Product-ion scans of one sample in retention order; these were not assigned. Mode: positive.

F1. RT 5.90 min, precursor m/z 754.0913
{184.0735; 1.00 | 185.0831; 0.08 | 542.4873; 0.08 | 543.4884; 0.15 | 619.4515; 0.08 | 666.4628; 0.12 | 667.4716; 0.15 | 667.4991; 0.21 | 668.4959; 0.09 | 694.4598; 0.07 | 703.5829; 0.14 | 704.5865; 0.20 | 722.5544; 0.17 | 723.0534; 0.10 | 725.5650; 0.28 | 726.5452; 0.33 | 726.5693; 0.27 | 727.5598; 0.43}

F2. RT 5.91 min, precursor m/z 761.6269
{184.0738; 0.30 | 703.5732; 1.00 | 761.6246; 0.12}

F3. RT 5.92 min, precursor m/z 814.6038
{184.0734; 0.14 | 756.5521; 1.00 | 814.6046; 0.16}

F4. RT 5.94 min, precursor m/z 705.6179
{125.0002; 0.03 | 184.0738; 1.00 | 185.0767; 0.40 | 186.0780; 0.18 | 687.5671; 0.05 | 703.3181; 0.02}

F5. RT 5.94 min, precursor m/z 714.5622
{184.0727; 0.35 | 502.4920; 0.03 | 542.4902; 0.15 | 573.4865; 0.43 | 666.4807; 0.41 | 667.5098; 0.05 | 685.0115; 0.02 | 703.5709; 1.00 | 704.5771; 0.04 | 714.5571; 0.17}

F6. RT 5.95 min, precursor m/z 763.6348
{184.0737; 0.21 | 185.0758; 0.07 | 186.0768; 0.03 | 703.5746; 0.05 | 704.5746; 0.15 | 705.5790; 1.00 | 725.5533; 0.03 | 763.6309; 0.14}

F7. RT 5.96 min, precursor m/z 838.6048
{184.0737; 0.13 | 780.5498; 1.00 | 838.6036; 0.14}

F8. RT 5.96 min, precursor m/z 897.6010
{184.0731; 0.20 | 703.5726; 1.00 | 897.6012; 0.18}

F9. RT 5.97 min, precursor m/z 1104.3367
{184.0746; 0.16 | 542.4957; 0.05 | 619.4572; 0.06 | 666.4887; 0.16 | 667.4894; 0.04 | 703.5797; 0.93 | 723.2181; 0.02 | 725.5544; 1.00 | 726.5546; 0.21 | 726.5941; 0.04 | 727.5576; 0.06 | 778.5383; 0.06 | 780.5529; 0.12 | 802.5057; 0.02 | 802.5338; 0.07 | 803.5331; 0.05 | 806.5748; 0.02 | 1104.3303; 0.48}

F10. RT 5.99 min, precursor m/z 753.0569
{146.9816; 0.02 | 184.0727; 0.49 | 542.4966; 0.18 | 619.4697; 0.14 | 666.4772; 0.32 | 667.4899; 0.03 | 703.5720; 0.64 | 704.5750; 0.07 | 705.5803; 0.07 | 706.5195; 0.03 | 725.5550; 1.00 | 726.5599; 0.06 | 743.4649; 0.15 | 753.0475; 0.18}

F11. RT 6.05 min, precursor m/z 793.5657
{184.0735; 0.36 | 185.0773; 0.03 | 369.3478; 0.02 | 502.3269; 0.07 | 604.5325; 0.28 | 621.4830; 0.13 | 622.4916; 0.02 | 745.4594; 0.05 | 745.4845; 0.10 | 746.4545; 0.02 | 762.0388; 0.03 | 780.5720; 0.04 | 782.5655; 1.00 | 783.5721; 0.08 | 784.5640; 0.05 | 785.5752; 0.03}

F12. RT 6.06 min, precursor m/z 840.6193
{184.0742; 0.13 | 782.5676; 1.00 | 840.6205; 0.15}

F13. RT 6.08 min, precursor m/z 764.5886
{184.0730; 0.20 | 337.2726; 0.05 | 623.5009; 0.56 | 706.5353; 1.00}

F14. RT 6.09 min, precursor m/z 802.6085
{184.0728; 0.16 | 219.1736; 0.07 | 220.1773; 0.03 | 619.4663; 0.17 | 743.4588; 0.19 | 744.5500; 1.00}

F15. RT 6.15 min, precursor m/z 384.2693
{103.0804; 0.06 | 144.0893; 0.03 | 149.0212; 0.03 | 158.1092; 0.04 | 162.9462; 0.24 | 166.0558; 0.02 | 184.0708; 0.04 | 253.1554; 0.03 | 262.2399; 0.03 | 262.2562; 0.10 | 288.9322; 0.10 | 322.2465; 0.06 | 331.2300; 0.08 | 349.2502; 0.03 | 349.3123; 0.10 | 369.2652; 0.04 | 375.2675; 0.37 | 384.2726; 1.00}

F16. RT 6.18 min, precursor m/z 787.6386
{184.0726; 0.41 | 185.0749; 0.03 | 668.4963; 0.03 | 711.5540; 0.03 | 727.5529; 0.04 | 727.5789; 0.04 | 729.5880; 1.00}

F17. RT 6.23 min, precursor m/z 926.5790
{184.0734; 0.11 | 732.5507; 1.00 | 926.5769; 0.25}

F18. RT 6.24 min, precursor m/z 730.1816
{125.0012; 0.02 | 184.0737; 1.00 | 185.0766; 0.07 | 668.5081; 0.03 | 711.5650; 0.02 | 712.5881; 0.02}

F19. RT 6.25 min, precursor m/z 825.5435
{124.9989; 0.02 | 184.0739; 0.34 | 184.9267; 0.02 | 185.0951; 0.02 | 478.3265; 0.13 | 478.3665; 0.02 | 496.3273; 0.04 | 550.3373; 0.06 | 623.5196; 0.04 | 697.3961; 0.05 | 697.4191; 0.05 | 767.5415; 0.03 | 767.5850; 0.29 | 785.4530; 0.07 | 806.5699; 0.84 | 807.5668; 0.06 | 808.5978; 0.04 | 825.5440; 1.00}

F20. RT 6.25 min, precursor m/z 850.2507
{223.0672; 0.03 | 267.0018; 0.02 | 281.0506; 0.07 | 341.0167; 0.13 | 355.0701; 0.37 | 371.1010; 0.30 | 429.0884; 0.18 | 445.1153; 0.20 | 463.1242; 0.03 | 503.1049; 0.05 | 519.1318; 0.05 | 577.1247; 0.05 | 645.4793; 0.03 | 806.5693; 0.03 | 815.1951; 0.05 | 815.2213; 0.03 | 815.2520; 0.04 | 850.2452; 1.00}

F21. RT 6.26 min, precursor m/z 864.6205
{184.0739; 0.11 | 806.5643; 1.00 | 864.6178; 0.14}

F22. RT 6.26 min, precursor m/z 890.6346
{184.0735; 0.12 | 806.5712; 0.02 | 832.5780; 1.00 | 890.6354; 0.14}

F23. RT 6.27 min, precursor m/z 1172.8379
{184.0729; 0.08 | 745.4735; 0.04 | 758.5609; 0.14 | 759.5724; 0.05 | 780.5472; 0.18 | 781.5474; 0.09 | 782.5588; 1.00 | 783.5722; 0.13 | 804.5480; 0.32 | 805.5501; 0.15 | 806.5633; 0.10 | 807.5663; 0.04 | 1172.8340; 0.28}

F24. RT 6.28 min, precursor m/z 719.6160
{124.9989; 0.02 | 184.0732; 1.00 | 185.0761; 0.33 | 186.0777; 0.13 | 701.5836; 0.05}

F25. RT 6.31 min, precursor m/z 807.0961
{124.9998; 0.03 | 184.0734; 1.00 | 185.0755; 0.05}

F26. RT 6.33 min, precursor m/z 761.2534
{86.0972; 0.02 | 124.9995; 0.04 | 184.0734; 1.00 | 185.0763; 0.38 | 186.0777; 0.24 | 187.0812; 0.03 | 758.5622; 0.02 | 759.1263; 0.02}

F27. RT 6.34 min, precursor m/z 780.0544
{184.0732; 0.65 | 185.0757; 0.08 | 575.5021; 0.02 | 597.4826; 0.07 | 721.4755; 0.10 | 758.5660; 0.72 | 759.5698; 1.00 | 760.5715; 0.53}

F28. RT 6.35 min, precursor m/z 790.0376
{184.0737; 0.08 | 478.3314; 0.12 | 479.3312; 0.04 | 502.3267; 0.09 | 503.3258; 0.04 | 526.3325; 0.08 | 527.3332; 0.02 | 575.5022; 0.02 | 605.5503; 0.11 | 637.9388; 0.03 | 649.5251; 0.03 | 661.4145; 0.02 | 661.9152; 0.04 | 661.9337; 0.03 | 732.5454; 0.04 | 732.5645; 0.03 | 759.5621; 0.03 | 790.0424; 1.00}

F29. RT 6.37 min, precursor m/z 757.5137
{124.9999; 0.04 | 184.0731; 1.00 | 185.0764; 0.10 | 755.1102; 0.02}

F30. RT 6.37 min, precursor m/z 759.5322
{86.0981; 0.05 | 125.0002; 0.10 | 184.0729; 1.00 | 184.8504; 0.04 | 184.8653; 0.02 | 184.9625; 0.06 | 185.0754; 0.36 | 185.9360; 0.02 | 496.3377; 0.04 | 497.3423; 0.05 | 503.3300; 0.02 | 576.5030; 0.03 | 757.1328; 0.21}

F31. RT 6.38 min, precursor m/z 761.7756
{124.9998; 0.03 | 184.0733; 1.00 | 185.0763; 0.52 | 186.0777; 0.39 | 187.0799; 0.06 | 759.1290; 0.06}

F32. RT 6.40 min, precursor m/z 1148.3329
{184.0724; 0.07 | 579.5350; 0.02 | 597.4803; 0.04 | 721.4730; 0.08 | 758.5644; 0.70 | 759.5665; 0.06 | 780.5486; 1.00 | 781.5571; 0.06 | 1148.3412; 0.23}

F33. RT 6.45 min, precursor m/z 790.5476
{184.0724; 0.12 | 502.3267; 0.02 | 575.5052; 0.01 | 605.5475; 0.35 | 649.5151; 0.41 | 732.5490; 0.04 | 758.5631; 0.01 | 782.5627; 0.03 | 790.5573; 1.00}

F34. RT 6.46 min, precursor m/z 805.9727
{184.0729; 0.98 | 185.0762; 0.06 | 621.4813; 0.02 | 622.4753; 0.08 | 623.4982; 0.10 | 746.4770; 0.08 | 746.5635; 0.02 | 747.4877; 0.12 | 747.5676; 0.14 | 758.5662; 0.06 | 759.5609; 0.06 | 783.5724; 0.06 | 784.5773; 0.97 | 785.5811; 1.00 | 786.5880; 0.22}

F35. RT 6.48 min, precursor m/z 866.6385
{184.0730; 0.11 | 808.5814; 1.00 | 866.6333; 0.16}

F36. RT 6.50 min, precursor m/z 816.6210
{184.0732; 0.14 | 758.5656; 1.00 | 816.6181; 0.14}

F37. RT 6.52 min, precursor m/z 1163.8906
{184.0724; 0.11 | 758.5659; 0.53 | 759.5673; 0.30 | 760.5738; 0.03 | 782.5613; 0.02 | 783.5742; 0.02 | 784.5812; 1.00 | 785.5853; 0.55 | 786.5945; 0.04}

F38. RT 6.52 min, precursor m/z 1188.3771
{184.0734; 0.11 | 758.5736; 0.04 | 759.5667; 0.03 | 782.5635; 0.03 | 783.5663; 0.03 | 784.5790; 1.00 | 785.5864; 0.28 | 786.5900; 0.07 | 806.5629; 0.21 | 807.5693; 0.22 | 808.5755; 0.53 | 809.5899; 0.09 | 834.6084; 0.02 | 1188.3607; 0.14}

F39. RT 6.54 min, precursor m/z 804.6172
{184.0731; 0.38 | 478.3333; 0.03 | 479.3258; 0.02 | 528.3415; 0.03 | 529.3518; 0.02 | 599.5023; 0.02 | 605.5459; 0.12 | 621.4816; 0.21 | 745.4735; 0.24 | 746.5662; 1.00 | 758.5710; 0.02 | 782.5649; 0.16 | 783.5719; 0.12 | 784.5827; 0.54 | 785.5901; 0.11}

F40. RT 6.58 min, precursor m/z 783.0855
{125.0004; 0.03 | 184.0734; 1.00 | 185.0762; 0.05 | 758.5688; 0.05 | 759.5706; 0.04 | 780.5483; 0.06 | 781.5499; 0.05}

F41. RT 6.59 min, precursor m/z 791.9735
{184.0733; 0.89 | 185.0768; 0.04 | 606.5443; 0.04 | 606.5678; 0.03 | 650.5256; 0.03 | 651.5319; 0.11 | 733.5529; 0.02 | 733.6138; 0.06 | 758.5617; 0.72 | 759.5659; 0.04 | 782.5643; 1.00 | 783.5762; 0.03 | 784.5809; 0.89 | 785.5896; 0.05}

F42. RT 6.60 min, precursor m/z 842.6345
{184.0736; 0.13 | 784.5804; 1.00 | 842.6332; 0.13}

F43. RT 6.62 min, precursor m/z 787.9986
{125.0001; 0.03 | 184.0737; 1.00 | 185.0764; 0.36 | 186.0780; 0.26 | 187.0814; 0.03 | 729.4821; 0.04 | 772.5877; 0.09 | 773.5831; 0.09 | 774.5891; 0.03 | 784.5799; 0.10 | 785.0626; 0.05 | 785.5865; 0.10}

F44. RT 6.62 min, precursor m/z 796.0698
{125.0001; 0.02 | 184.0733; 1.00 | 185.0760; 0.03 | 623.5019; 0.11 | 624.4977; 0.05 | 747.4917; 0.14 | 748.4929; 0.07 | 766.5721; 0.11 | 784.5807; 0.62 | 785.5833; 0.55 | 786.5883; 0.04 | 796.0669; 0.11}

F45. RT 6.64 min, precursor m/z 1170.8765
{184.0727; 0.17 | 731.6007; 0.14 | 758.5641; 0.13 | 759.5585; 0.04 | 759.5886; 0.04 | 766.5723; 0.17 | 772.5834; 0.33 | 773.5841; 0.21 | 782.5679; 0.13 | 784.5811; 1.00 | 785.5847; 0.52 | 786.5880; 0.15 | 789.5519; 0.05 | 806.5618; 0.05 | 808.5810; 0.13 | 808.6161; 0.04 | 809.5773; 0.09 | 809.6103; 0.05}

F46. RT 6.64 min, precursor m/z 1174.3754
{184.0727; 0.16 | 731.6063; 0.19 | 753.5863; 0.14 | 754.5907; 0.10 | 758.5690; 0.55 | 766.5613; 0.09 | 767.5735; 0.08 | 772.5856; 0.24 | 780.5516; 0.23 | 782.5643; 0.12 | 784.5803; 1.00 | 785.5781; 0.26 | 786.5898; 0.09 | 796.5747; 0.07 | 806.5651; 0.59 | 807.5521; 0.07 | 808.5646; 0.07 | 810.5939; 0.09}

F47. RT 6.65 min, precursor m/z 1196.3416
{184.0727; 0.07 | 478.3328; 0.03 | 766.5706; 0.37 | 783.5665; 0.03 | 784.5831; 0.45 | 785.5825; 0.17 | 786.5836; 0.10 | 788.5787; 0.03 | 797.5870; 0.04 | 804.0419; 0.03 | 806.5612; 0.09 | 807.5698; 0.05 | 808.5767; 0.39 | 809.5831; 0.05 | 810.6020; 0.05 | 812.6099; 0.03 | 1187.8610; 0.03 | 1196.3468; 1.00}

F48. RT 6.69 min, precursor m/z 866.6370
{184.0735; 0.11 | 808.5826; 1.00 | 866.6359; 0.19}

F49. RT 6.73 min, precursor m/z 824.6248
{184.0734; 0.17 | 766.5723; 1.00}

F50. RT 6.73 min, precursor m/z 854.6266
{184.0730; 0.11 | 796.5823; 1.00 | 854.6335; 0.20}

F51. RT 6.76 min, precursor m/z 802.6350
{184.0729; 0.15 | 744.5851; 1.00 | 760.5757; 0.03 | 802.6244; 0.19}

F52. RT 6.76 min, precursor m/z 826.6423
{184.0732; 0.13 | 768.5845; 1.00 | 826.6402; 0.16}

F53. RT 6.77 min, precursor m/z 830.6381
{184.0736; 0.16 | 771.4953; 0.06 | 772.5828; 1.00}

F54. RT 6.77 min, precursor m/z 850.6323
{184.0721; 0.13 | 763.5955; 0.06 | 792.5847; 1.00 | 850.6389; 0.16}

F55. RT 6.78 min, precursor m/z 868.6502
{184.0733; 0.11 | 810.5949; 1.00 | 868.6473; 0.15}

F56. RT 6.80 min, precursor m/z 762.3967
{86.0981; 0.02 | 125.0000; 0.05 | 184.0732; 1.00 | 185.0763; 0.48 | 186.0780; 0.22 | 760.1365; 0.10}

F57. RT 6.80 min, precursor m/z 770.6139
{184.0734; 1.00 | 185.0766; 0.20 | 186.0780; 0.07 | 629.5416; 0.05 | 758.5681; 0.02 | 760.5815; 0.48 | 761.5855; 0.93 | 762.5883; 0.84 | 763.5886; 0.36 | 768.1265; 0.02}

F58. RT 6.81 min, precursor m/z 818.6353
{184.0737; 0.15 | 760.5812; 1.00}

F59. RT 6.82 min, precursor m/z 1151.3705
{184.0732; 0.08 | 599.4954; 0.03 | 723.4884; 0.07 | 760.5817; 0.84 | 761.5861; 0.11 | 762.5938; 0.02 | 782.5636; 1.00 | 783.5716; 0.08 | 1151.3580; 0.29}

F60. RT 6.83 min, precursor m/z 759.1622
{125.0003; 0.03 | 184.0734; 1.00 | 185.0764; 0.10}

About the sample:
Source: Homo sapiens
This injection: method: positive mode QTOF; clinical group: bipolar disorder (type I); material: fasted plasma
Dataset: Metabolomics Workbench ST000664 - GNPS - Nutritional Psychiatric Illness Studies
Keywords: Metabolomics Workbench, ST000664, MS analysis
